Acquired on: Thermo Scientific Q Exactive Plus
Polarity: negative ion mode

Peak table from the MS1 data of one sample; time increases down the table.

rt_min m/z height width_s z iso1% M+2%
13.66 462.299 1.1e5 3 1 23 -
13.67 853.232 4.7e5 4 1 31 6
13.67 499.310 2.9e5 6 1 34 -
13.67 513.289 1.0e5 4 1 29 -
13.68 571.289 5.4e5 6 1 27 6
13.68 269.212 2.1e5 3 1 16 -
13.68 271.228 1.2e5 3 - - -
13.70 917.248 3.7e5 4 1 33 5
13.70 469.226 2.6e5 5 1 26 -
13.70 956.243 2.0e5 4 1 40 7
13.70 934.239 1.3e5 4 1 35 -
13.70 508.356 1.2e5 29 - - -
13.71 374.291 2.4e5 5 1 22 -
13.71 593.370 1.5e5 2 1 37 -
13.71 413.302 9.9e4 5 1 26 -
13.71 475.328 2.9e5 3 1 29 -
13.71 981.246 2.1e5 5 1 36 7
13.71 1020.258 1.2e5 3 1 40 -
13.71 553.318 1.0e5 3 1 43 -
13.71 505.302 1.0e5 3 - - -
13.71 998.237 9.6e4 3 1 37 -
13.71 514.339 8.0e4 2 1 30 -
13.73 537.328 1.7e5 5 1 27 -
13.74 645.326 1.7e5 6 1 31 8
13.74 165.041 3.0e5 2 - - -
13.76 1045.261 1.9e5 3 1 33 -
13.76 891.253 1.0e5 2 - - -
13.77 1109.254 1.2e5 3 1 40 -
13.77 538.179 8.7e4 3 1 41 -
13.77 115.921 6.9e5 6 - - -
13.77 295.228 2.8e5 6 1 20 -
13.77 955.251 9.2e4 2 - - -
13.78 152.978 2.1e5 41 - - -
13.78 219.984 1.6e5 42 1 7 -
13.80 505.302 8.1e4 3 - - -
13.81 479.302 1.8e5 3 - - -
13.83 317.233 1.9e5 3 1 18 -
13.83 465.262 1.1e5 6 1 22 -
13.83 537.328 7.9e5 4 1 28 7
13.83 576.339 3.2e5 3 1 31 7
13.85 361.260 2.8e5 3 1 21 -
13.85 635.380 1.1e5 2 1 33 -
13.85 301.166 6.5e5 4 1 14 7
13.85 656.251 4.9e5 3 1 49 18
13.85 337.143 3.4e5 4 1 16 37
13.85 405.286 2.5e5 4 1 22 -
13.85 449.312 2.3e5 3 1 27 -
13.85 342.265 1.8e5 5 1 24 -
13.85 493.338 1.4e5 3 1 32 -
13.85 593.370 1.3e5 3 1 33 -
13.85 84.008 1.2e5 14 - - -
13.85 401.091 9.7e4 3 - - -
13.87 249.150 1.2e5 3 - - -
13.87 80.012 1.1e5 15 - - -
13.87 853.232 1.0e5 4 1 27 -
13.87 789.193 9.3e4 4 1 29 -
13.87 113.989 8.8e4 148 - - -
13.87 480.310 8.3e4 3 - - -
13.88 917.248 1.2e5 4 1 29 -
13.88 981.246 1.1e5 4 1 36 -
13.89 560.359 2.0e5 3 1 35 -
13.89 543.331 1.6e5 3 1 35 70
13.89 1045.260 8.0e4 6 1 34 -
13.90 507.273 4.0e5 6 1 27 4
13.90 462.181 2.2e5 4 1 30 10
13.90 377.164 9.0e4 4 1 19 -
13.90 423.170 8.0e4 3 1 26 -
13.91 356.187 1.9e5 2 - - -
13.92 569.333 1.4e5 3 1 23 -
13.92 416.281 1.2e5 3 1 26 -
13.93 527.305 3.6e5 5 1 29 5
13.93 365.270 1.7e5 4 1 25 -
13.93 513.254 9.7e4 5 1 34 -
13.95 621.507 8.9e5 3 1 38 -
13.95 335.236 6.5e5 3 1 19 38
13.95 345.265 5.8e5 3 1 27 -
13.95 384.276 4.8e5 3 1 23 -
13.95 406.257 4.3e5 3 1 23 -
13.95 386.291 3.7e5 4 1 24 -
13.95 435.234 3.7e5 4 1 22 -
13.95 413.094 3.3e5 3 - - -
13.95 399.184 2.9e5 3 1 23 -
13.95 525.307 1.8e5 3 - - -
13.95 474.245 1.8e5 4 1 26 -
13.95 425.302 1.8e5 3 1 28 -
13.95 478.294 1.5e5 6 - - -
13.95 689.494 1.4e5 3 1 55 -
13.95 403.282 1.1e5 2 - - -
13.95 598.145 1.0e5 6 1 36 -
13.95 489.322 9.3e4 4 - - -
13.95 357.218 8.9e4 3 - - -
13.95 443.316 8.6e4 3 - - -
13.96 453.262 1.2e5 6 1 19 -
13.96 477.322 8.5e4 4 - - -
13.96 431.316 8.4e4 3 - - -
13.97 481.281 2.7e5 3 1 29 -
13.97 537.328 2.0e5 4 1 27 -
13.97 576.339 8.1e4 4 - - -
13.97 607.386 8.1e4 4 1 44 -
13.98 505.224 4.0e5 5 1 27 -
13.98 479.337 3.7e5 4 1 32 -
13.98 433.296 2.4e5 4 1 30 -
13.98 474.286 2.2e5 3 - - -
13.98 345.244 1.2e5 3 - - -
13.98 457.257 1.2e5 3 - - -
13.98 269.212 1.1e5 4 - - -
13.98 518.312 9.5e4 3 1 34 -
14.00 144.923 5.5e5 41 - - -
14.00 501.283 2.2e5 3 1 27 -
14.00 342.265 1.1e5 3 - - -
14.01 535.401 8.2e4 17 - - -
14.02 407.291 6.6e5 3 1 25 5
14.02 437.254 4.6e5 2 1 25 -
14.02 358.252 3.1e5 3 - - -
14.02 563.343 1.5e5 5 1 32 -
14.02 385.271 1.5e5 3 1 18 -
14.02 360.249 9.0e4 2 - - -
14.04 212.937 1.1e5 14 - - -
14.04 309.174 7.4e5 6 1 14 -
14.04 523.364 1.3e5 5 1 32 -
14.04 321.244 8.1e4 2 - - -
14.07 451.328 3.0e5 3 1 27 -
14.07 490.339 8.3e4 3 - - -
14.08 297.244 7.9e5 3 1 17 -
14.08 393.228 4.6e5 2 1 24 -
14.08 607.386 1.4e5 3 1 41 -
14.09 185.950 1.1e5 32 - - -
14.09 295.228 1.1e5 3 1 20 -
14.10 84.991 7.9e5 45 - - -
14.10 151.997 2.9e5 38 - - -
14.10 180.973 1.9e5 33 - - -
14.10 287.971 1.8e5 33 - - -
14.10 248.961 1.8e5 29 1 6 -
14.10 355.958 9.3e4 24 - - -
14.10 316.948 8.2e4 23 - - -
14.11 152.978 2.0e5 37 - - -
14.11 219.984 1.6e5 37 1 6 -
14.13 485.327 3.3e5 2 1 34 -
14.13 563.343 9.7e4 3 - - -
14.13 607.372 8.2e4 5 1 34 -
14.13 568.362 5.8e5 6 1 30 6
14.14 479.284 1.1e5 10 - - -
14.16 220.147 6.7e5 4 1 15 -
14.16 349.202 6.4e5 2 1 22 -
14.17 375.275 9.0e4 4 - - -
14.18 447.064 3.2e5 3 1 36 22
14.18 419.301 8.8e4 3 - - -
14.19 388.307 1.2e5 3 1 27 -
14.19 339.215 9.1e4 3 - - -
14.20 373.163 9.1e5 3 1 19 2
14.20 507.369 3.5e5 4 1 31 -
14.20 461.363 2.1e5 3 1 28 -
14.20 441.151 1.4e5 3 1 22 -
14.22 412.174 3.6e5 3 1 23 -
14.22 351.181 1.5e5 3 - - -
14.22 677.524 1.2e5 33 - - -
14.23 516.354 3.7e5 4 1 29 7
14.23 365.993 8.3e4 37 - - -
14.24 298.006 1.8e5 38 - - -
14.24 173.978 1.7e5 68 - - -
14.24 326.982 1.4e5 37 - - -
14.26 523.364 1.8e5 4 1 37 -
14.26 583.349 8.3e4 3 1 36 -
14.27 621.401 2.1e5 4 1 35 8
14.27 443.301 1.4e5 3 1 27 -
14.27 488.302 1.4e5 2 1 30 -
14.27 493.353 5.4e5 2 1 29 5
14.27 483.273 2.5e5 6 1 23 4
14.27 447.348 1.9e5 2 1 29 -
14.27 560.344 1.3e5 3 1 33 -
14.27 532.364 1.0e5 2 1 30 -
14.27 313.275 8.6e4 3 1 19 -
14.29 464.315 3.4e5 4 1 23 3
14.29 144.923 6.3e5 3 - - -
14.29 356.187 1.8e5 3 1 25 -
14.29 479.338 8.0e4 3 1 34 -
14.30 469.332 1.6e5 3 1 28 7
14.30 515.338 1.2e5 3 1 20 -
14.30 312.255 1.1e5 3 1 21 -
14.30 537.320 8.5e4 3 1 34 105
14.31 524.299 2.8e5 6 1 27 5
14.32 106.041 1.8e5 2 - - -
14.32 495.296 9.8e4 2 1 31 -
14.33 497.258 7.3e5 6 1 29 3
14.33 389.246 1.7e5 3 1 22 30
14.33 606.241 1.6e5 3 1 42 18
14.33 399.275 1.0e5 3 1 27 -
14.33 549.287 9.2e4 9 1 37 -
14.33 588.298 8.6e4 9 - - -
14.35 144.923 7.5e5 4 - - -
14.35 519.240 8.4e4 6 - - -
14.36 297.243 1.8e5 4 1 18 -
14.38 344.281 1.4e5 3 1 22 -
14.38 491.278 1.2e5 6 1 25 -
14.38 451.270 1.3e5 3 1 24 -
14.39 258.995 1.2e5 38 - - -
14.40 537.416 1.3e5 10 1 36 6
14.41 351.203 6.0e5 2 1 20 8
14.41 471.348 1.1e5 3 1 31 -
14.41 305.197 9.7e4 3 - - -
